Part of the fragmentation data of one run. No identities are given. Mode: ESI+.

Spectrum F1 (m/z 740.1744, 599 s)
0-15%:
737.564, 737.170, 735.842, 687.141, 137.107, 117.092
15-100%:
740.169, 737.510, 736.833, 736.502, 736.164, 721.493, 721.159, 720.825

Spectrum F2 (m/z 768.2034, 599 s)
15-100%:
766.042, 765.846, 765.519, 765.197, 764.855, 764.510, 764.182, 750.855, 722.490, 706.807, 563.369, 496.328, 175.133, 117.089

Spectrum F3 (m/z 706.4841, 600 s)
0-15%:
704.822, 704.504, 505.334, 305.871, 273.189, 267.180, 244.167, 233.178, 186.123, 175.134, 117.091, 108.085, 87.042
15-100%:
706.484

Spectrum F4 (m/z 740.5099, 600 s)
0-15%:
738.850, 738.747, 738.506, 737.575, 737.500, 736.830, 721.832, 721.483, 721.156, 720.824, 137.105, 108.087
15-100%:
740.504, 736.503

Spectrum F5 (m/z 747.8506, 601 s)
15-100%:
745.521, 745.501, 745.177, 744.830, 679.462, 547.355, 540.362, 447.294, 267.177, 259.175, 243.161, 157.121, 117.092, 99.080

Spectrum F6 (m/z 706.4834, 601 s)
0-15%:
704.828, 704.501, 525.350, 438.285, 363.916, 325.218, 305.873, 273.190, 247.829, 186.124, 175.135, 117.091, 99.079
15-100%:
706.483

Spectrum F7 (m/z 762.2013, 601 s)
15-100%:
760.506, 759.501, 758.834, 758.519, 740.172, 707.151, 706.818, 706.483, 706.148, 705.482, 532.353, 489.320, 409.270, 101.070

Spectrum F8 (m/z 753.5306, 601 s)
15-100%:
753.529, 751.874, 751.514, 751.180, 750.838, 750.519, 750.174, 749.832, 724.491, 706.478, 496.328, 233.174, 157.121, 115.075

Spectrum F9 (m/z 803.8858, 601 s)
0-15%:
802.234, 801.561, 784.876, 755.186, 706.814, 706.489, 496.330, 99.081
15-100%:
803.879, 800.545, 800.218, 799.877, 799.549, 784.541

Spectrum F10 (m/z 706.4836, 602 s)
0-15%:
704.830, 704.499, 679.456, 621.424, 496.829, 496.326, 438.284, 363.911, 325.217, 215.147, 175.132, 117.090, 99.079
15-100%:
706.484

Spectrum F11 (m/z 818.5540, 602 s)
0-15%:
816.917, 816.571, 814.884, 798.902, 721.502, 706.492, 706.159, 670.452, 475.309, 424.277, 175.131, 153.134
15-100%:
818.554, 814.557

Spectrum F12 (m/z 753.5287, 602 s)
15-100%:
753.534, 751.530, 750.853, 750.505, 750.170, 749.840, 749.508, 706.822, 489.840, 467.814, 445.283, 438.297, 344.219, 117.090

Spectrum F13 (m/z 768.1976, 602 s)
15-100%:
768.203, 766.493, 765.851, 765.184, 764.856, 764.515, 764.196, 706.138, 695.454, 175.135, 117.089, 101.099, 101.071, 87.041

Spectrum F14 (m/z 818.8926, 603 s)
0-15%:
817.229, 815.550, 814.555, 769.523, 755.511, 685.445, 679.468, 307.210, 157.107
15-100%:
818.888, 816.564, 769.866, 764.529, 706.466

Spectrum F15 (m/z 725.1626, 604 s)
0-15%:
725.155, 722.166, 721.161, 687.442, 664.452, 663.452, 607.392, 551.331, 495.260
15-100%:
721.829, 721.494, 686.441, 685.435

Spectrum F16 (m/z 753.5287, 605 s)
15-100%:
753.524, 750.847, 750.511, 750.174, 749.834, 749.503, 737.497, 706.810, 706.144, 685.448, 518.849, 137.111, 117.092, 99.078

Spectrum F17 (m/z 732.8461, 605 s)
15-100%:
730.822, 730.495, 730.154, 707.484, 706.818, 706.478, 706.148, 688.435, 687.444, 663.453, 621.416, 525.352, 518.349, 467.302

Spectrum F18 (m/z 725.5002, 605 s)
0-15%:
722.163, 721.825, 721.492, 706.820, 706.481, 687.444, 664.455, 663.453, 607.392, 551.333, 495.265
15-100%:
725.495, 686.440, 685.435

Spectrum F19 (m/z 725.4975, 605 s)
0-15%:
725.491, 722.492, 722.164, 721.826, 721.496, 687.439, 664.461, 663.455, 551.324, 495.263
15-100%:
686.440, 685.435

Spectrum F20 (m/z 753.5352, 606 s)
15-100%:
751.169, 750.501, 750.173, 749.841, 749.513, 706.489, 692.469, 663.457, 505.336, 467.324, 417.257, 215.152, 157.122, 99.077

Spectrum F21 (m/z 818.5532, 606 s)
0-15%:
816.901, 814.565, 740.180, 706.480, 679.486, 632.417, 565.360, 540.353, 438.785, 343.249, 315.864, 117.089, 97.065
15-100%:
818.556

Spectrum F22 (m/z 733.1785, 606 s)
15-100%:
731.510, 730.828, 730.495, 730.158, 729.474, 707.147, 706.821, 706.486, 409.269, 380.248, 305.871, 302.210, 267.175, 204.152

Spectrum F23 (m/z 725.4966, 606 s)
0-15%:
722.485, 722.160, 706.819, 706.472, 706.148, 687.441, 663.458, 607.387
15-100%:
725.493, 721.830, 721.494, 686.438, 685.435

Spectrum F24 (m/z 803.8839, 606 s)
0-15%:
802.214, 802.054, 801.975, 800.692, 800.215, 799.873, 799.553, 755.854, 755.176, 737.505, 505.354, 447.305, 186.127
15-100%:
803.879

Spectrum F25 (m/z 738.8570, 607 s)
15-100%:
738.862, 736.836, 736.501, 736.165, 735.898, 735.832, 735.494, 715.482, 704.515, 621.414, 561.361, 467.311, 447.288, 233.174

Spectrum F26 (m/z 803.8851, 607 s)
0-15%:
802.206, 800.207, 800.069, 799.596, 755.512, 750.527, 749.831, 725.508, 293.143, 266.177, 117.091
15-100%:
803.881, 799.874, 755.185

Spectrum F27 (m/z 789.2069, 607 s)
0-15%:
787.209, 785.864, 785.536, 784.887, 670.904, 547.369, 409.245, 223.805, 125.084
15-100%:
789.202, 787.548, 785.204, 769.857, 124.083

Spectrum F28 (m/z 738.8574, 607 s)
15-100%:
738.858, 736.492, 736.154, 735.830, 735.505, 720.819, 607.397, 554.866, 489.321, 438.292, 390.262, 383.251, 380.239, 117.090

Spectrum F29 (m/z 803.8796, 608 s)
0-15%:
802.236, 801.888, 801.069, 800.850, 800.204, 800.061, 799.880, 799.625, 749.163, 621.436, 526.840, 487.318, 175.131
15-100%:
803.877

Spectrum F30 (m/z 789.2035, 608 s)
0-15%:
787.550, 787.221, 786.877, 770.520, 769.513, 725.483, 706.147, 569.384, 296.861, 271.829, 124.086
15-100%:
789.207, 785.534, 785.199

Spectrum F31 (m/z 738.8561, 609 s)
15-100%:
736.990, 736.496, 736.166, 735.844, 735.496, 735.166, 706.477, 447.292, 389.249, 317.891, 244.170, 175.133, 137.107, 117.089

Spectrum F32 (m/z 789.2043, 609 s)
0-15%:
787.545, 787.218, 786.870, 786.057, 785.860, 785.538, 785.202, 783.778, 779.656, 769.519, 740.513, 534.366, 157.126
15-100%:
789.204

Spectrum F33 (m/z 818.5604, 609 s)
0-15%:
816.960, 816.897, 816.565, 803.887, 788.883, 752.487, 740.508, 729.036, 563.368, 554.394, 415.935, 409.767, 345.905
15-100%:
818.556

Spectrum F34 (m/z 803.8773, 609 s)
0-15%:
802.214, 801.913, 800.882, 800.557, 800.505, 796.531, 789.543, 740.498, 468.306, 287.036, 281.182, 117.092, 115.073
15-100%:
803.881

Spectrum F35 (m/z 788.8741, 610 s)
0-15%:
786.558, 786.049, 785.531, 785.199, 785.033, 781.883, 769.854, 769.509, 726.156, 481.312, 416.928, 351.914
15-100%:
788.871, 784.872

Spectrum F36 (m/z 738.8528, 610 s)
15-100%:
738.862, 737.260, 736.839, 736.184, 735.835, 735.497, 679.451, 506.343, 496.328, 438.287, 429.285, 389.250, 273.180, 175.128

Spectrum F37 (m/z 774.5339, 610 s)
0-15%:
772.028, 771.573, 771.033, 755.509, 740.157, 489.319, 445.280, 339.905
15-100%:
774.529, 770.872, 770.523, 770.191, 755.182, 754.841

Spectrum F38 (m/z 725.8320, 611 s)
0-15%:
724.174, 723.836, 706.482, 706.146, 686.439, 685.437, 447.292, 325.219, 305.877, 215.151, 175.134, 117.088, 101.096
15-100%:
725.830

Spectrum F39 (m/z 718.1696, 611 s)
15-100%:
716.482, 716.150, 715.811, 715.481, 563.379, 554.369, 496.327, 467.308, 438.278, 409.270, 305.870, 267.177, 244.161, 117.089

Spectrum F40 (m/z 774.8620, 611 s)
0-15%:
772.876, 772.528, 772.160, 772.065, 770.518, 755.187, 754.844, 679.452, 157.123, 117.090, 115.075
15-100%:
774.859, 770.870, 755.508

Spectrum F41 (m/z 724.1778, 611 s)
15-100%:
722.169, 721.845, 721.493, 721.163, 720.828, 686.431, 685.448, 563.371, 505.334, 496.329, 233.177, 175.135, 117.092, 108.083

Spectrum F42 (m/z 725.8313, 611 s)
0-15%:
724.182, 723.851, 723.492, 706.483, 685.437, 525.352, 325.220, 305.866, 267.180, 244.165, 175.131, 157.124, 117.091
15-100%:
725.831

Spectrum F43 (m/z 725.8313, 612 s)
0-15%:
724.181, 723.833, 723.514, 686.437, 685.437, 621.413, 447.301, 389.257, 305.870, 244.175, 175.132, 166.129, 117.089
15-100%:
725.831

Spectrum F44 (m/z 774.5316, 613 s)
0-15%:
772.869, 772.547, 771.526, 771.201, 771.053, 770.517, 755.159, 726.177, 725.824, 715.813, 438.287, 157.103, 99.079
15-100%:
774.529

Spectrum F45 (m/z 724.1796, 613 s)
15-100%:
722.219, 721.822, 721.733, 721.492, 721.153, 720.830, 686.458, 685.433, 524.340, 467.313, 438.294, 267.181, 99.080, 81.032

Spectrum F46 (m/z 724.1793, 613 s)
15-100%:
724.185, 721.489, 721.164, 720.820, 686.442, 685.437, 583.393, 525.846, 447.289, 438.288, 409.271, 267.181, 244.165, 81.030

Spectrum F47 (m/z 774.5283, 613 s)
0-15%:
773.021, 772.885, 772.570, 772.049, 770.862, 770.536, 755.188, 740.848, 725.491, 720.819, 665.442, 576.385, 120.990
15-100%:
774.532

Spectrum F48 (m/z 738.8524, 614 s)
15-100%:
738.857, 736.988, 736.830, 736.172, 735.837, 735.497, 563.374, 447.297, 325.878, 325.217, 305.875, 237.155, 233.176, 99.081

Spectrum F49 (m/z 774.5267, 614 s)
0-15%:
773.027, 772.879, 772.552, 771.865, 771.559, 771.040, 770.856, 770.532, 755.501, 740.836, 725.491, 719.183, 175.131
15-100%:
774.528

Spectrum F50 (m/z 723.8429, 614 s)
15-100%:
722.156, 721.975, 721.495, 721.162, 720.481, 685.437, 679.468, 505.340, 438.288, 409.763, 371.242, 364.248, 267.172, 117.088

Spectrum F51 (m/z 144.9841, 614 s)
0-15%:
123.962
15-100%:
144.981, 131.961, 121.966

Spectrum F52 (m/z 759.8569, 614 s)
0-15%:
755.189, 740.832, 233.176
15-100%:
759.853, 758.189, 757.501, 756.522, 756.188, 756.040, 755.847, 740.504, 740.166, 706.820, 117.089

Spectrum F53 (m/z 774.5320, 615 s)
0-15%:
772.882, 772.541, 770.514, 767.889, 755.171, 438.313, 373.909, 326.931, 237.163, 186.121, 175.131, 157.116, 117.089
15-100%:
774.531

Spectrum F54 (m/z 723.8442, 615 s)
15-100%:
723.848, 721.482, 720.510, 718.512, 686.427, 685.430, 679.472, 677.450, 545.369, 505.337, 496.334, 438.288, 325.220, 306.205

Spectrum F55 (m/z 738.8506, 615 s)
15-100%:
736.738, 736.500, 735.493, 735.163, 692.320, 433.277, 389.249, 373.238, 359.240, 339.899, 233.172, 206.140, 115.069, 101.094

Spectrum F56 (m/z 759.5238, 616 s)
0-15%:
757.875, 757.531, 757.033, 755.190, 740.176, 525.350
15-100%:
759.523, 756.529, 756.178, 756.037, 755.846, 755.581, 755.522, 740.506

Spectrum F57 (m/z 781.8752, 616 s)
15-100%:
779.852, 779.559, 779.519, 778.541, 768.547, 760.173, 726.835, 726.504, 726.168, 725.831, 725.498, 511.341, 475.303, 117.095

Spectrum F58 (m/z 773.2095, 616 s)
15-100%:
773.210, 771.188, 770.532, 770.192, 769.912, 769.851, 769.515, 769.177, 768.856, 540.849, 477.308, 343.222, 175.131, 87.042

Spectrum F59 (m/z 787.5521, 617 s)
15-100%:
787.548, 785.570, 785.054, 784.872, 784.724, 784.547, 784.197, 784.054, 783.869, 783.526, 740.500, 562.875, 496.335, 101.095

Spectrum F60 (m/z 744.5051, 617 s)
0-15%:
744.505, 741.838, 740.180, 725.493
15-100%:
741.508, 741.174, 740.840, 740.508

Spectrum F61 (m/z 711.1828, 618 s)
15-100%:
709.485, 679.452, 666.938, 505.332, 273.187, 244.180, 233.172, 215.151, 195.152, 186.128, 175.130, 117.090, 108.084, 99.080

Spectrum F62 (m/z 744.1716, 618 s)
0-15%:
744.176, 741.843, 725.834, 725.497
15-100%:
741.513, 741.174, 740.840, 740.506, 740.174

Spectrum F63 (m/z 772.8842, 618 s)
15-100%:
771.186, 771.076, 770.848, 770.527, 770.048, 769.857, 769.513, 769.189, 769.034, 768.555, 737.507, 726.162, 725.833, 117.090

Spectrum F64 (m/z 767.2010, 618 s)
15-100%:
765.502, 765.178, 764.854, 764.514, 764.174, 740.599, 740.508, 740.172, 725.835, 725.495, 621.415, 325.220, 183.098, 87.043

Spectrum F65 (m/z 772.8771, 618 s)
15-100%:
772.874, 770.537, 770.195, 770.047, 769.851, 769.526, 769.188, 769.041, 768.847, 725.833, 725.481, 607.399, 505.342, 117.089

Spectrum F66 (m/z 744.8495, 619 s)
0-15%:
742.516, 742.148, 740.516, 726.502, 726.163, 725.830, 725.492, 175.131, 87.045
15-100%:
744.844, 741.845, 741.508, 741.176, 740.838

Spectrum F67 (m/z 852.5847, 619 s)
0-15%:
850.956, 850.894, 850.766, 850.602, 850.104, 774.537, 774.196, 501.320, 487.341, 403.280, 389.238, 302.207, 179.117
15-100%:
852.578

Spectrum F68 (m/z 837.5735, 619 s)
0-15%:
835.913, 833.899, 804.255, 786.541, 783.861, 525.349
15-100%:
837.570, 835.215, 835.088, 833.571, 788.875, 758.513, 725.484, 173.082

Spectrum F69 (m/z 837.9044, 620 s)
0-15%:
836.244, 835.901, 835.240, 834.227, 833.893, 788.876, 774.542, 612.413, 438.285, 418.161, 173.080, 115.077
15-100%:
837.903, 467.304

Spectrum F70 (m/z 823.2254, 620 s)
0-15%:
820.575, 774.883, 726.502, 525.340, 401.072, 215.153
15-100%:
823.230, 821.217, 819.579, 819.221, 804.227, 803.883, 774.521, 725.830

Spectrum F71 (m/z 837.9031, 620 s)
0-15%:
836.263, 835.686, 834.707, 789.535, 783.860, 774.522, 726.160, 698.460, 532.018, 380.242, 325.214, 174.079, 99.081
15-100%:
837.898

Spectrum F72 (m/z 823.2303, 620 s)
0-15%:
818.887, 803.546, 795.545, 793.844, 774.528, 713.881, 496.315, 467.304, 99.079
15-100%:
823.225, 821.581, 820.574, 819.233, 679.460

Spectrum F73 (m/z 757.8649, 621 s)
15-100%:
756.157, 756.046, 755.853, 755.524, 755.180, 755.120, 754.844, 754.511, 754.001, 737.474, 726.168, 679.463, 563.389, 157.120

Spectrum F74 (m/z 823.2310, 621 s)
0-15%:
820.574, 820.231, 819.575, 819.225, 818.896, 817.739, 710.232, 322.218, 293.692, 157.121
15-100%:
823.226, 821.570, 774.864, 774.196

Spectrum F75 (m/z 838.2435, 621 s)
0-15%:
836.572, 836.095, 835.911, 835.576, 834.587, 827.816, 806.597, 788.869, 787.544, 726.158, 305.871, 101.098
15-100%:
838.234, 467.309

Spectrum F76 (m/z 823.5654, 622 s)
0-15%:
822.029, 821.914, 821.240, 804.220, 774.202, 726.170, 500.030, 345.230, 115.114, 99.079
15-100%:
823.556, 821.562, 819.553, 774.519

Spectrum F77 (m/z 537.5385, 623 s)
0-15%:
521.210, 519.553, 408.774, 310.319, 279.117, 233.097, 232.872, 177.090, 119.954
15-100%:
537.536, 299.307, 283.281, 282.279, 281.295

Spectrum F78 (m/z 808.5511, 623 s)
0-15%:
806.880, 806.196, 806.066, 805.573, 805.058, 759.858, 726.506, 564.370, 351.226
15-100%:
808.549, 806.570, 804.887, 804.552, 804.222

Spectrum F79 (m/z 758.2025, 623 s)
15-100%:
756.552, 755.835, 755.521, 755.177, 754.848, 737.507, 721.459, 679.468, 447.293, 389.256, 305.872, 273.150, 117.091, 108.085

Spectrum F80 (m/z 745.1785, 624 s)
0-15%:
743.182, 742.517, 741.839, 741.520, 741.174, 737.495, 726.162, 416.272, 293.192, 186.125, 175.137
15-100%:
745.177, 725.824, 725.499

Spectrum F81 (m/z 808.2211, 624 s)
0-15%:
806.589, 805.567, 804.886, 804.747, 803.887, 789.211, 784.558, 759.514, 726.163, 518.859, 496.326
15-100%:
808.220, 804.549, 804.210

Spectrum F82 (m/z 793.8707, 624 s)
0-15%:
789.198, 775.199, 741.172, 409.762, 267.171
15-100%:
793.876, 792.249, 791.538, 790.553, 790.211, 789.877, 789.545, 774.524, 774.187

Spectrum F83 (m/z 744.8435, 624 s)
0-15%:
742.847, 741.502, 740.846, 726.501, 726.169, 725.833, 725.490, 621.418, 582.388, 215.144, 101.094, 81.031
15-100%:
744.838, 741.185

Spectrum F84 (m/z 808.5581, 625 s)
0-15%:
806.889, 805.597, 804.915, 804.873, 804.553, 789.870, 725.491, 699.480, 553.363, 510.842, 430.448, 335.230
15-100%:
808.549, 806.562

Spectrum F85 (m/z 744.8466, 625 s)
0-15%:
743.205, 742.853, 742.529, 741.511, 741.163, 726.501, 726.166, 725.828, 725.498, 563.380, 325.217, 117.088, 99.078
15-100%:
744.843

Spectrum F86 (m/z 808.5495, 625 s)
0-15%:
806.893, 806.562, 805.555, 805.210, 804.880, 804.220, 777.702, 760.205, 701.696, 525.345, 349.243, 330.886
15-100%:
808.550, 804.535

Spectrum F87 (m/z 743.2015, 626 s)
0-15%:
741.438, 740.060, 735.495, 175.131
15-100%:
741.501, 741.172, 740.837, 740.504, 740.166, 739.531, 725.497, 496.326, 267.178, 166.127

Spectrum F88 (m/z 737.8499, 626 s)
15-100%:
735.842, 735.524, 735.485, 735.157, 735.120, 734.816, 734.505, 734.058, 583.390, 563.376, 466.281, 351.235, 301.201, 175.134

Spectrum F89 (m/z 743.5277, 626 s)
0-15%:
741.509, 737.495, 725.496, 711.138, 409.266, 363.905, 137.109, 117.093
15-100%:
743.527, 741.178, 740.838, 740.508, 740.177, 244.169

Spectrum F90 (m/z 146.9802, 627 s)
0-15%:
125.885, 105.955
15-100%:
146.980, 133.959, 123.964

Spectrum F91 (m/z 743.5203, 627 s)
15-100%:
741.838, 741.178, 740.836, 740.504, 740.170, 738.514, 738.238, 737.497, 672.690, 622.429, 621.414, 525.343, 447.295, 390.268
